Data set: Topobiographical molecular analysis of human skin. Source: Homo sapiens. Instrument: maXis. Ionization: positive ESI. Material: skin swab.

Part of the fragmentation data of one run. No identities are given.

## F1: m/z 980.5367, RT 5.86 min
mz:128.063 int:100, mz:195.114 int:99, mz:207.118 int:67, mz:145.104 int:56, mz:233.131 int:56, mz:903.419 int:56, mz:117.071 int:55, mz:603.311 int:54, mz:119.087 int:52, mz:219.118 int:52, mz:904.420 int:49, mz:205.101 int:47, mz:423.244 int:46, mz:167.085 int:38, mz:685.319 int:38, mz:225.160 int:37, mz:363.228 int:37, mz:131.085 int:36, mz:978.350 int:36, mz:290.208 int:35, mz:565.280 int:35, mz:181.108 int:33, mz:193.099 int:32, mz:105.074 int:31, mz:155.088 int:31, mz:480.149 int:31, mz:682.428 int:31, mz:93.070 int:30

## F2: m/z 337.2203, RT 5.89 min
mz:95.083 int:100, mz:203.064 int:63, mz:249.138 int:63, mz:298.844 int:59, mz:105.035 int:56, mz:116.961 int:56, mz:191.029 int:56, mz:247.149 int:56, mz:121.102 int:54, mz:333.213 int:54, mz:163.075 int:51, mz:214.872 int:51, mz:251.119 int:51, mz:283.058 int:51, mz:335.200 int:51, mz:161.131 int:49, mz:223.981 int:49, mz:309.203 int:49, mz:317.183 int:49, mz:318.066 int:49, mz:321.144 int:49, mz:263.084 int:46, mz:283.081 int:46, mz:292.206 int:46, mz:316.656 int:46, mz:329.154 int:46, mz:333.134 int:39, mz:335.176 int:39

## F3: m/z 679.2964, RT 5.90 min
mz:337.103 int:100, mz:365.136 int:95, mz:338.107 int:23, mz:366.138 int:11, mz:337.196 int:9, mz:677.336 int:9, mz:367.146 int:6, mz:93.074 int:4, mz:338.198 int:4, mz:341.203 int:4

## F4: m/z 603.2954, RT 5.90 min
mz:365.134 int:100, mz:261.111 int:95, mz:366.141 int:20, mz:262.109 int:19, mz:259.092 int:11, mz:265.136 int:9, mz:263.108 int:9, mz:293.101 int:8, mz:309.163 int:7, mz:367.146 int:7, mz:430.192 int:7, mz:338.161 int:7, mz:402.218 int:7, mz:485.295 int:7, mz:143.111 int:6, mz:310.239 int:6, mz:421.228 int:6, mz:429.680 int:6, mz:601.371 int:6, mz:133.091 int:6, mz:171.981 int:6, mz:227.126 int:6, mz:511.190 int:6, mz:211.050 int:6, mz:256.145 int:6, mz:260.135 int:6, mz:396.196 int:6, mz:431.161 int:6

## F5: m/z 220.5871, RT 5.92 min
mz:209.063 int:100, mz:218.069 int:38, mz:105.034 int:35, mz:197.010 int:16, mz:160.993 int:15, mz:179.001 int:12, mz:205.116 int:12, mz:150.988 int:12, mz:201.059 int:8, mz:191.051 int:7, mz:210.066 int:7, mz:152.990 int:7, mz:208.956 int:7, mz:175.114 int:6, mz:200.061 int:6, mz:215.022 int:6, mz:125.055 int:6, mz:194.969 int:6, mz:202.016 int:6, mz:161.990 int:5

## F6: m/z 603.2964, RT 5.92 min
mz:365.136 int:100, mz:261.109 int:69, mz:366.140 int:26, mz:105.032 int:8, mz:262.113 int:8, mz:165.079 int:7, mz:259.092 int:7, mz:179.083 int:5, mz:202.109 int:5, mz:137.059 int:5, mz:219.034 int:5, mz:417.701 int:5, mz:124.052 int:5, mz:174.830 int:5, mz:322.110 int:5, mz:359.191 int:5, mz:362.125 int:5, mz:260.183 int:4, mz:263.108 int:4, mz:269.136 int:4, mz:309.224 int:4, mz:337.105 int:4, mz:364.080 int:4, mz:315.105 int:4, mz:411.220 int:4, mz:427.107 int:4

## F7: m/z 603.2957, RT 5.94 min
mz:365.134 int:100, mz:261.109 int:60, mz:366.138 int:31, mz:262.116 int:7, mz:337.099 int:7, mz:315.175 int:7, mz:195.957 int:6, mz:386.992 int:6, mz:565.394 int:6, mz:586.371 int:6, mz:149.064 int:5, mz:307.189 int:5, mz:355.185 int:5, mz:182.124 int:5, mz:555.361 int:5, mz:557.373 int:5, mz:130.067 int:5, mz:171.117 int:5, mz:265.136 int:5, mz:280.234 int:5, mz:431.182 int:5, mz:513.350 int:5, mz:105.033 int:5, mz:109.065 int:5, mz:135.080 int:5, mz:368.142 int:5, mz:451.202 int:5, mz:512.805 int:5

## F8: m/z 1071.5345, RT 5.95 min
mz:951.409 int:100, mz:389.245 int:96, mz:195.116 int:93, mz:891.404 int:87, mz:771.356 int:86, mz:235.149 int:79, mz:831.386 int:72, mz:1067.510 int:69, mz:711.337 int:66, mz:181.105 int:63, mz:531.263 int:63, mz:105.071 int:62, mz:892.399 int:62, mz:251.179 int:59, mz:145.100 int:58, mz:169.102 int:55, mz:991.471 int:54, mz:591.285 int:52, mz:155.087 int:51, mz:207.120 int:49, mz:209.134 int:49, mz:221.130 int:49, mz:652.310 int:48, mz:952.425 int:48, mz:509.283 int:46, mz:314.223 int:44, mz:990.484 int:44, mz:651.301 int:42

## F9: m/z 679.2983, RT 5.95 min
mz:365.135 int:100, mz:337.104 int:75, mz:366.138 int:25, mz:338.106 int:17, mz:363.176 int:5, mz:215.134 int:5, mz:393.312 int:5, mz:400.227 int:5, mz:320.927 int:4, mz:186.932 int:4, mz:231.035 int:4, mz:351.176 int:4, mz:363.223 int:4, mz:125.059 int:4, mz:129.071 int:4, mz:313.149 int:4, mz:410.185 int:4

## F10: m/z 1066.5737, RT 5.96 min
mz:389.243 int:100, mz:831.367 int:95, mz:207.115 int:80, mz:771.354 int:78, mz:223.146 int:73, mz:259.145 int:73, mz:989.456 int:71, mz:117.070 int:69, mz:219.117 int:69, mz:245.138 int:69, mz:275.177 int:67, mz:651.317 int:67, mz:262.161 int:64, mz:891.397 int:62, mz:91.999 int:56, mz:381.229 int:56, mz:509.290 int:56, mz:689.341 int:56, mz:711.331 int:55, mz:990.460 int:55, mz:171.106 int:53, mz:916.834 int:53, mz:220.125 int:51, mz:810.411 int:51, mz:145.103 int:49, mz:165.072 int:49, mz:184.118 int:49, mz:96.088 int:47

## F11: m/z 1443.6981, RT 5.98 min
mz:1383.584 int:100, mz:1384.586 int:55, mz:1324.565 int:53, mz:1323.555 int:50, mz:1263.540 int:44, mz:1325.553 int:37, mz:1439.620 int:34, mz:135.078 int:28, mz:1441.670 int:23, mz:155.089 int:21, mz:1439.647 int:21, mz:821.410 int:20, mz:1204.522 int:20, mz:1324.476 int:20, mz:280.175 int:19, mz:466.248 int:19, mz:1203.528 int:19, mz:1440.650 int:19, mz:248.263 int:18, mz:762.405 int:18, mz:1385.575 int:18, mz:649.240 int:17, mz:1386.589 int:17, mz:232.124 int:17, mz:284.164 int:17, mz:542.286 int:17, mz:669.267 int:17, mz:1298.023 int:17

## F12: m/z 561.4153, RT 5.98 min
mz:552.859 int:100, mz:553.361 int:47, mz:277.212 int:44, mz:121.067 int:43, mz:558.205 int:43, mz:233.193 int:36, mz:497.810 int:36, mz:175.101 int:34, mz:510.498 int:33, mz:120.052 int:32, mz:278.211 int:32, mz:407.198 int:32, mz:496.804 int:32, mz:102.073 int:31, mz:392.744 int:31, mz:499.282 int:31, mz:175.075 int:30, mz:265.120 int:30, mz:555.344 int:30, mz:321.137 int:28, mz:337.101 int:28, mz:465.218 int:28, mz:113.061 int:27, mz:163.108 int:27, mz:273.315 int:27, mz:318.197 int:27, mz:421.256 int:27, mz:539.309 int:27

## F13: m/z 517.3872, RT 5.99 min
mz:508.840 int:100, mz:509.339 int:31, mz:511.316 int:31, mz:177.111 int:24, mz:453.281 int:22, mz:452.776 int:20, mz:509.840 int:20, mz:121.067 int:19, mz:233.193 int:18, mz:232.121 int:15, mz:258.099 int:15, mz:265.139 int:15, mz:247.118 int:14, mz:455.255 int:14, mz:193.129 int:14, mz:486.053 int:14, mz:179.136 int:13, mz:254.150 int:13, mz:256.154 int:13, mz:319.230 int:13, mz:406.248 int:13, mz:452.843 int:13, mz:475.268 int:13, mz:115.074 int:13, mz:123.079 int:13, mz:133.083 int:13, mz:381.738 int:13, mz:367.751 int:12

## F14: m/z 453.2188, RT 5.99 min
mz:295.072 int:100, mz:210.114 int:79, mz:165.091 int:69, mz:91.056 int:60, mz:233.119 int:56, mz:144.076 int:54, mz:389.720 int:54, mz:142.059 int:52, mz:233.150 int:50, mz:282.173 int:50, mz:297.166 int:50, mz:421.273 int:48, mz:178.116 int:46, mz:387.263 int:46, mz:391.201 int:46, mz:421.208 int:46, mz:451.270 int:46, mz:131.073 int:44, mz:189.039 int:44, mz:199.099 int:42, mz:229.168 int:42, mz:235.078 int:42, mz:247.137 int:42, mz:435.310 int:42, mz:117.071 int:40, mz:124.078 int:40, mz:197.098 int:40, mz:202.989 int:40

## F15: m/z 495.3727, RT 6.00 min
mz:486.823 int:100, mz:487.325 int:60, mz:489.306 int:47, mz:233.191 int:43, mz:261.110 int:29, mz:430.764 int:27, mz:487.826 int:26, mz:431.268 int:26, mz:433.747 int:26, mz:489.803 int:23, mz:277.219 int:22, mz:479.239 int:22, mz:123.117 int:20, mz:493.288 int:18, mz:407.206 int:17, mz:261.159 int:16, mz:165.115 int:16, mz:195.097 int:16, mz:208.143 int:15, mz:326.174 int:15, mz:422.265 int:15, mz:477.321 int:15, mz:254.141 int:15, mz:306.155 int:15, mz:346.242 int:15, mz:440.689 int:15, mz:461.302 int:15, mz:465.321 int:15

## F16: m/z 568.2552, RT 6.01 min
mz:149.059 int:100, mz:193.085 int:75, mz:341.102 int:75, mz:105.033 int:66, mz:342.101 int:16, mz:150.062 int:10, mz:551.190 int:9, mz:106.037 int:7, mz:385.124 int:7, mz:522.277 int:6, mz:194.091 int:6, mz:343.108 int:5, mz:135.078 int:5, mz:514.333 int:5, mz:199.126 int:5, mz:267.001 int:5, mz:500.476 int:5, mz:115.057 int:4, mz:241.138 int:4, mz:265.152 int:4, mz:566.354 int:4, mz:313.237 int:4, mz:517.313 int:4

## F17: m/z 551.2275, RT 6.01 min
mz:149.060 int:100, mz:193.086 int:62, mz:105.034 int:39, mz:337.105 int:14, mz:150.063 int:13, mz:341.100 int:12, mz:194.090 int:11, mz:106.040 int:10, mz:385.128 int:9, mz:173.133 int:7, mz:503.068 int:7, mz:188.097 int:7, mz:526.480 int:7, mz:163.076 int:6, mz:511.986 int:6, mz:88.885 int:6, mz:118.080 int:6, mz:362.235 int:6, mz:165.118 int:6, mz:239.092 int:6, mz:365.155 int:6, mz:453.319 int:6, mz:459.203 int:6, mz:101.069 int:6, mz:152.070 int:6, mz:163.108 int:6, mz:164.085 int:6, mz:231.171 int:6

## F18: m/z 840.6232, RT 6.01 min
mz:233.188 int:100, mz:823.540 int:93, mz:277.219 int:58, mz:149.093 int:57, mz:118.075 int:50, mz:692.746 int:45, mz:331.181 int:37, mz:336.733 int:34, mz:353.072 int:34, mz:209.120 int:33, mz:487.194 int:33, mz:825.549 int:33, mz:99.048 int:32, mz:151.115 int:32, mz:495.311 int:32, mz:332.184 int:30, mz:410.684 int:30, mz:147.076 int:29, mz:203.080 int:29, mz:214.138 int:29, mz:227.063 int:29, mz:271.149 int:29, mz:595.332 int:29, mz:606.268 int:29, mz:698.657 int:29, mz:133.091 int:28, mz:165.097 int:28, mz:246.943 int:28

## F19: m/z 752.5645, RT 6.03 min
mz:735.483 int:100, mz:121.066 int:35, mz:514.238 int:33, mz:544.251 int:32, mz:234.189 int:29, mz:484.734 int:25, mz:243.031 int:24, mz:394.689 int:24, mz:133.084 int:24, mz:105.068 int:22, mz:539.539 int:22, mz:569.213 int:22, mz:587.947 int:22, mz:630.235 int:21, mz:737.497 int:21, mz:243.149 int:20, mz:353.161 int:20, mz:444.103 int:20, mz:514.743 int:20, mz:736.378 int:20, mz:147.085 int:20, mz:163.123 int:20, mz:228.837 int:20, mz:231.177 int:20, mz:317.176 int:20, mz:327.187 int:20, mz:429.231 int:20, mz:484.253 int:20

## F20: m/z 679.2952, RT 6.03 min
mz:365.136 int:100, mz:337.104 int:40, mz:366.138 int:23, mz:319.196 int:8, mz:338.107 int:7, mz:367.141 int:6, mz:337.207 int:5, mz:351.180 int:5, mz:659.423 int:5, mz:676.319 int:5, mz:462.118 int:4, mz:335.219 int:4

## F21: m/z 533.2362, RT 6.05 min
mz:362.128 int:100, mz:105.034 int:18, mz:503.137 int:17, mz:163.075 int:12, mz:363.129 int:10, mz:381.100 int:10, mz:399.111 int:7, mz:504.139 int:5, mz:521.146 int:4

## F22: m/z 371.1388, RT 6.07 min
mz:105.033 int:100, mz:163.075 int:68, mz:164.077 int:18, mz:309.095 int:15, mz:106.036 int:11, mz:369.149 int:9, mz:313.055 int:9, mz:263.001 int:7, mz:244.984 int:7, mz:209.025 int:7, mz:277.045 int:7, mz:206.997 int:7, mz:293.029 int:7, mz:298.998 int:7, mz:253.015 int:6, mz:310.056 int:6, mz:310.099 int:6, mz:295.046 int:5, mz:311.050 int:5, mz:362.738 int:5, mz:191.002 int:5, mz:99.080 int:5, mz:329.142 int:5, mz:359.043 int:5, mz:182.020 int:5, mz:308.095 int:5, mz:186.025 int:4, mz:188.992 int:4

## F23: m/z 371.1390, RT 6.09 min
mz:105.032 int:100, mz:163.076 int:95, mz:368.149 int:21, mz:309.092 int:20, mz:164.079 int:18, mz:106.037 int:16, mz:293.034 int:16, mz:221.012 int:15, mz:295.052 int:14, mz:369.353 int:14, mz:133.103 int:13, mz:150.983 int:13, mz:357.053 int:13, mz:311.064 int:13, mz:191.011 int:12, mz:180.977 int:10, mz:313.059 int:9, mz:301.065 int:9, mz:367.747 int:9, mz:115.055 int:9, mz:295.218 int:9, mz:226.003 int:8, mz:132.969 int:8, mz:218.992 int:8, mz:253.019 int:8, mz:260.055 int:8, mz:296.015 int:8, mz:296.050 int:8

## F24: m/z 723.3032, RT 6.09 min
mz:381.109 int:100, mz:382.111 int:24, mz:383.113 int:17, mz:379.147 int:10, mz:380.154 int:6, mz:365.133 int:6, mz:366.138 int:5, mz:159.128 int:5, mz:379.254 int:5, mz:163.077 int:4

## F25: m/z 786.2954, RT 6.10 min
mz:444.095 int:100, mz:462.101 int:51, mz:445.099 int:31, mz:163.076 int:20, mz:105.033 int:14, mz:160.990 int:13, mz:198.011 int:11, mz:322.065 int:11, mz:463.115 int:11, mz:243.105 int:9, mz:340.068 int:8, mz:446.108 int:8, mz:369.851 int:7, mz:179.002 int:7, mz:355.088 int:6, mz:465.124 int:6, mz:443.074 int:6, mz:614.216 int:6, mz:249.047 int:6, mz:415.984 int:6, mz:447.115 int:6, mz:270.073 int:6, mz:401.095 int:6, mz:447.704 int:6, mz:116.997 int:6, mz:215.020 int:6, mz:233.134 int:6, mz:283.021 int:6

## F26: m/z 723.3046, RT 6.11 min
mz:381.109 int:100, mz:382.113 int:29, mz:383.108 int:11, mz:362.122 int:6

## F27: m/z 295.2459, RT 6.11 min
mz:277.217 int:100, mz:151.114 int:46, mz:231.208 int:24, mz:278.220 int:17, mz:207.135 int:15, mz:109.098 int:14, mz:133.101 int:12, mz:147.118 int:12, mz:193.123 int:12, mz:215.024 int:11, mz:259.202 int:11, mz:277.072 int:11, mz:175.144 int:10, mz:128.068 int:10, mz:135.115 int:10, mz:217.199 int:10, mz:249.225 int:10, mz:293.036 int:10, mz:83.890 int:9, mz:105.073 int:9, mz:155.100 int:9, mz:167.106 int:9, mz:179.148 int:9, mz:95.047 int:9, mz:230.072 int:9, mz:119.084 int:8, mz:123.112 int:8, mz:137.137 int:8

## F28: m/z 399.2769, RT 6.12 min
mz:299.162 int:100, mz:199.073 int:63, mz:105.035 int:20, mz:200.077 int:19, mz:143.010 int:14, mz:101.096 int:13, mz:243.099 int:13, mz:300.165 int:13, mz:163.074 int:11, mz:198.925 int:11, mz:125.099 int:10, mz:162.106 int:9, mz:246.153 int:9, mz:130.051 int:8, mz:173.123 int:8, mz:121.097 int:8, mz:185.131 int:8, mz:363.246 int:8, mz:98.982 int:7, mz:129.065 int:7, mz:155.105 int:7, mz:189.091 int:7, mz:201.157 int:7, mz:225.102 int:7

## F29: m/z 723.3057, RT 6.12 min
mz:381.110 int:100, mz:382.113 int:28, mz:383.112 int:11

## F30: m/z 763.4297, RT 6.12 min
mz:421.232 int:100, mz:422.235 int:23, mz:365.135 int:11, mz:321.149 int:9, mz:146.981 int:8, mz:163.073 int:6, mz:366.138 int:5, mz:527.259 int:5, mz:160.988 int:5, mz:437.082 int:4

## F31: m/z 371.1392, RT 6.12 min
mz:105.034 int:100, mz:163.075 int:65, mz:106.036 int:10, mz:164.079 int:10, mz:369.109 int:10, mz:309.089 int:9, mz:369.167 int:9, mz:311.108 int:8, mz:193.016 int:8, mz:369.352 int:7, mz:193.978 int:7, mz:235.009 int:7, mz:249.101 int:7, mz:163.009 int:7, mz:203.017 int:7, mz:368.182 int:7, mz:95.064 int:6, mz:339.039 int:6, mz:86.112 int:6, mz:296.142 int:6, mz:257.006 int:6, mz:310.091 int:6, mz:107.039 int:5, mz:117.922 int:5, mz:119.086 int:5, mz:216.979 int:5, mz:253.016 int:5, mz:258.007 int:5

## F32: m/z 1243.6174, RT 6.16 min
mz:1124.488 int:100, mz:1123.498 int:79, mz:1183.510 int:72, mz:1003.460 int:64, mz:1063.474 int:63, mz:621.339 int:58, mz:561.319 int:57, mz:155.083 int:48, mz:501.305 int:48, mz:823.378 int:47, mz:1064.465 int:47, mz:1240.562 int:47, mz:157.108 int:44, mz:884.403 int:44, mz:1004.455 int:43, mz:1184.516 int:42, mz:167.083 int:41, mz:183.116 int:40, mz:141.071 int:39, mz:1185.512 int:38, mz:1123.695 int:37, mz:502.305 int:36, mz:1126.530 int:36, mz:327.206 int:34, mz:441.278 int:34, mz:1239.585 int:33, mz:191.087 int:32, mz:1125.469 int:32

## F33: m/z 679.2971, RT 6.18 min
mz:365.135 int:100, mz:337.103 int:56, mz:366.139 int:34, mz:338.107 int:13, mz:367.138 int:10, mz:368.140 int:6, mz:339.115 int:4, mz:337.198 int:4

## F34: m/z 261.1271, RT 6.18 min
mz:230.123 int:100, mz:209.157 int:87, mz:243.214 int:83, mz:123.117 int:80, mz:227.162 int:77, mz:259.123 int:77, mz:139.080 int:73, mz:245.063 int:70, mz:111.013 int:67, mz:118.071 int:67, mz:245.224 int:57

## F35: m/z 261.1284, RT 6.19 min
mz:163.151 int:100, mz:131.085 int:76, mz:210.127 int:61, mz:109.099 int:58, mz:144.110 int:58, mz:245.168 int:58, mz:110.104 int:55, mz:123.006 int:53, mz:191.169 int:53, mz:207.888 int:53, mz:90.919 int:50, mz:135.115 int:50, mz:151.108 int:50, mz:175.143 int:50, mz:219.148 int:50, mz:245.231 int:50

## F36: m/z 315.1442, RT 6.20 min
mz:149.061 int:100, mz:105.032 int:33, mz:245.227 int:24, mz:150.062 int:15, mz:263.236 int:12, mz:221.228 int:7, mz:183.137 int:7, mz:261.236 int:7, mz:279.320 int:7, mz:97.103 int:6, mz:149.022 int:6, mz:135.080 int:6, mz:188.070 int:6, mz:203.176 int:6, mz:295.191 int:6, mz:135.115 int:6, mz:139.148 int:6, mz:148.094 int:6, mz:197.153 int:6, mz:229.111 int:6, mz:251.167 int:6, mz:275.037 int:6, mz:119.039 int:5, mz:218.116 int:5, mz:229.039 int:5, mz:249.066 int:5, mz:268.791 int:5

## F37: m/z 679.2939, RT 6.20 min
mz:365.136 int:100, mz:337.106 int:53, mz:366.140 int:35, mz:338.107 int:14, mz:339.117 int:5

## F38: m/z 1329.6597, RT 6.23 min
mz:1326.624 int:100, mz:1269.550 int:92, mz:1209.531 int:86, mz:1271.565 int:74, mz:1210.536 int:70, mz:468.307 int:59, mz:1149.508 int:59, mz:408.272 int:50, mz:1150.512 int:46, mz:1270.545 int:44, mz:969.447 int:41, mz:467.309 int:40, mz:707.372 int:39, mz:1029.451 int:39, mz:1030.474 int:38, mz:1272.541 int:36, mz:909.408 int:35, mz:1211.520 int:34, mz:115.055 int:32, mz:262.117 int:31, mz:297.166 int:31, mz:235.151 int:30, mz:342.220 int:30, mz:537.311 int:30, mz:651.288 int:30, mz:1083.313 int:30, mz:1325.601 int:30, mz:167.086 int:29

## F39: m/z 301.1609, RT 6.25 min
mz:245.079 int:100, mz:275.153 int:63, mz:257.141 int:48, mz:229.159 int:40, mz:95.083 int:37, mz:171.007 int:37, mz:247.177 int:37, mz:149.139 int:35, mz:160.994 int:35, mz:221.092 int:35, mz:118.963 int:34, mz:239.119 int:34, mz:265.268 int:34, mz:117.092 int:32, mz:245.146 int:32, mz:122.104 int:31, mz:175.148 int:31, mz:239.246 int:31, mz:251.157 int:31, mz:255.261 int:31, mz:264.233 int:31, mz:286.187 int:31, mz:258.150 int:26

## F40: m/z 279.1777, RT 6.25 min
mz:149.023 int:100, mz:150.031 int:17, mz:121.032 int:11, mz:203.179 int:7, mz:257.142 int:7, mz:205.088 int:7, mz:219.203 int:7, mz:153.128 int:6, mz:175.177 int:6, mz:242.988 int:5, mz:109.102 int:5, mz:119.086 int:5, mz:125.130 int:5, mz:167.042 int:5, mz:197.086 int:5, mz:197.153 int:5, mz:163.077 int:5, mz:277.220 int:5, mz:93.037 int:5, mz:155.102 int:5, mz:203.939 int:5, mz:206.086 int:5, mz:239.129 int:5, mz:245.223 int:5, mz:257.952 int:5, mz:258.134 int:5, mz:122.031 int:5, mz:137.096 int:5

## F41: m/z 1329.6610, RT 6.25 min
mz:1210.529 int:100, mz:1209.532 int:76, mz:1325.629 int:67, mz:1269.556 int:61, mz:195.115 int:49, mz:969.449 int:49, mz:1029.477 int:46, mz:647.357 int:41, mz:197.130 int:40, mz:1327.619 int:40, mz:1149.539 int:39, mz:407.286 int:36, mz:1326.608 int:34, mz:1152.541 int:33, mz:527.315 int:31, mz:649.366 int:31, mz:155.081 int:29, mz:1270.557 int:29, mz:199.158 int:27, mz:1031.457 int:27, mz:1119.853 int:27, mz:257.148 int:26, mz:1030.475 int:26, mz:1089.461 int:26, mz:179.087 int:25, mz:205.105 int:25, mz:295.140 int:25, mz:1150.507 int:25

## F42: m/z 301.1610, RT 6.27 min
mz:285.231 int:100, mz:169.058 int:75, mz:219.210 int:75, mz:238.161 int:75, mz:257.151 int:75, mz:141.094 int:72, mz:245.079 int:72, mz:282.165 int:72, mz:249.226 int:69, mz:283.272 int:69, mz:121.006 int:66, mz:275.162 int:66, mz:277.108 int:66, mz:125.139 int:62, mz:165.125 int:62, mz:249.148 int:62, mz:262.942 int:62, mz:143.083 int:59, mz:179.179 int:59, mz:195.076 int:59, mz:219.075 int:59, mz:261.191 int:59, mz:278.161 int:59

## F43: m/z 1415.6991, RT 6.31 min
mz:1356.574 int:100, mz:1355.592 int:77, mz:1296.588 int:65, mz:1115.517 int:45, mz:1295.567 int:45, mz:1237.551 int:43, mz:1411.645 int:39, mz:673.366 int:38, mz:257.116 int:30, mz:147.119 int:29, mz:785.962 int:29, mz:1176.533 int:29, mz:1175.514 int:28, mz:1236.545 int:28, mz:1297.632 int:28, mz:181.097 int:26, mz:209.117 int:26, mz:443.195 int:26, mz:793.403 int:26, mz:825.524 int:26, mz:1116.196 int:26, mz:1296.518 int:26, mz:280.151 int:24, mz:342.209 int:24, mz:427.232 int:24, mz:965.909 int:24, mz:1116.492 int:24, mz:1177.542 int:24

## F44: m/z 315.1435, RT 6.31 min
mz:149.059 int:100, mz:105.035 int:34, mz:150.062 int:11, mz:279.230 int:9, mz:271.067 int:9, mz:183.177 int:7, mz:163.075 int:7, mz:106.040 int:7, mz:261.217 int:7, mz:101.902 int:7, mz:181.159 int:7, mz:119.091 int:6, mz:208.140 int:6, mz:294.072 int:6, mz:221.086 int:6, mz:223.125 int:6, mz:274.157 int:6, mz:296.340 int:6, mz:262.127 int:6, mz:278.221 int:6, mz:153.136 int:5, mz:160.125 int:5, mz:162.124 int:5, mz:187.065 int:5, mz:192.880 int:5, mz:249.883 int:5, mz:281.174 int:5, mz:151.065 int:5

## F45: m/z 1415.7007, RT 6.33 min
mz:1356.598 int:100, mz:1355.592 int:77, mz:1295.563 int:64, mz:1296.567 int:54, mz:1235.530 int:50, mz:1237.557 int:30, mz:493.307 int:29, mz:734.400 int:28, mz:1175.503 int:28, mz:1412.701 int:27, mz:1116.500 int:26, mz:1297.593 int:25, mz:1357.624 int:25, mz:307.171 int:23, mz:133.100 int:22, mz:271.162 int:22, mz:341.173 int:22, mz:1357.580 int:22, mz:733.380 int:21, mz:1089.684 int:21, mz:1236.536 int:21, mz:1413.640 int:21, mz:321.197 int:20, mz:321.165 int:19, mz:1293.156 int:19, mz:213.156 int:19, mz:338.197 int:19, mz:1413.586 int:19

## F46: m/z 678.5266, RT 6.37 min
mz:365.136 int:100, mz:337.104 int:61, mz:366.140 int:29, mz:338.109 int:19, mz:661.453 int:14, mz:367.135 int:9, mz:426.221 int:7, mz:335.180 int:7, mz:663.985 int:6, mz:467.309 int:6, mz:352.011 int:6, mz:201.090 int:6, mz:215.114 int:6, mz:267.014 int:6, mz:515.258 int:5, mz:286.181 int:5, mz:339.207 int:5, mz:393.194 int:5, mz:596.371 int:5, mz:149.129 int:5, mz:171.114 int:5, mz:173.133 int:5, mz:343.270 int:5, mz:365.250 int:5, mz:524.816 int:5, mz:605.495 int:5, mz:368.312 int:4, mz:479.687 int:4

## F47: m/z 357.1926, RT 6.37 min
mz:163.076 int:100, mz:105.033 int:51, mz:177.090 int:19, mz:119.049 int:13, mz:120.056 int:12, mz:338.339 int:9, mz:134.098 int:8, mz:106.038 int:8, mz:189.113 int:7, mz:231.183 int:7, mz:316.101 int:7, mz:321.280 int:7, mz:339.189 int:7, mz:341.290 int:7, mz:214.997 int:7, mz:341.217 int:7, mz:343.148 int:7, mz:157.095 int:6, mz:162.976 int:6, mz:217.154 int:6, mz:271.104 int:6, mz:294.252 int:6, mz:296.302 int:6, mz:305.258 int:6, mz:315.038 int:6, mz:355.272 int:5, mz:355.379 int:5, mz:319.220 int:5

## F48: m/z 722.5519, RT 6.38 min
mz:379.153 int:100, mz:705.478 int:100, mz:133.087 int:61, mz:365.141 int:57, mz:380.186 int:54, mz:366.143 int:46, mz:541.255 int:46, mz:159.126 int:39, mz:148.087 int:36, mz:361.146 int:36, mz:219.149 int:34, mz:381.115 int:34, mz:397.289 int:34, mz:689.281 int:34, mz:123.046 int:33, mz:501.909 int:33, mz:121.066 int:32, mz:241.042 int:32, mz:265.214 int:32, mz:511.253 int:32, mz:641.349 int:32, mz:131.067 int:30, mz:286.151 int:30, mz:419.259 int:30, mz:493.269 int:30, mz:521.905 int:30, mz:539.286 int:30, mz:173.204 int:29

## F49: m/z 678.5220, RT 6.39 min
mz:365.135 int:100, mz:337.104 int:56, mz:366.136 int:17, mz:338.109 int:12, mz:661.456 int:10, mz:379.154 int:7, mz:364.889 int:5, mz:291.233 int:5, mz:367.137 int:5, mz:150.061 int:5, mz:121.067 int:5, mz:247.206 int:5, mz:265.165 int:5, mz:121.102 int:4, mz:290.150 int:4, mz:371.221 int:4, mz:375.178 int:4, mz:455.224 int:4, mz:403.244 int:4, mz:339.149 int:4, mz:486.259 int:4, mz:661.048 int:4

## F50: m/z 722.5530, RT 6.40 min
mz:379.149 int:100, mz:365.136 int:89, mz:705.481 int:59, mz:133.087 int:43, mz:707.485 int:31, mz:291.227 int:26, mz:221.144 int:25, mz:706.478 int:22, mz:169.112 int:22, mz:143.111 int:21, mz:366.128 int:21, mz:560.354 int:21, mz:121.066 int:20, mz:131.071 int:20, mz:694.249 int:20, mz:199.093 int:19, mz:382.119 int:19, mz:175.102 int:19, mz:317.247 int:19, mz:322.917 int:19, mz:347.178 int:19, mz:719.837 int:19, mz:103.037 int:18, mz:125.028 int:18, mz:320.186 int:18, mz:570.381 int:18, mz:619.435 int:18, mz:718.909 int:18

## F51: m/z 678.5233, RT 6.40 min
mz:365.135 int:100, mz:337.105 int:49, mz:366.138 int:24, mz:338.110 int:11, mz:247.204 int:8, mz:367.141 int:7, mz:662.461 int:7, mz:221.140 int:7, mz:675.299 int:6, mz:339.159 int:6, mz:353.200 int:6, mz:175.090 int:5, mz:291.226 int:5, mz:491.314 int:5, mz:661.450 int:5, mz:356.712 int:4, mz:233.074 int:4, mz:381.202 int:4, mz:160.135 int:4, mz:629.372 int:4
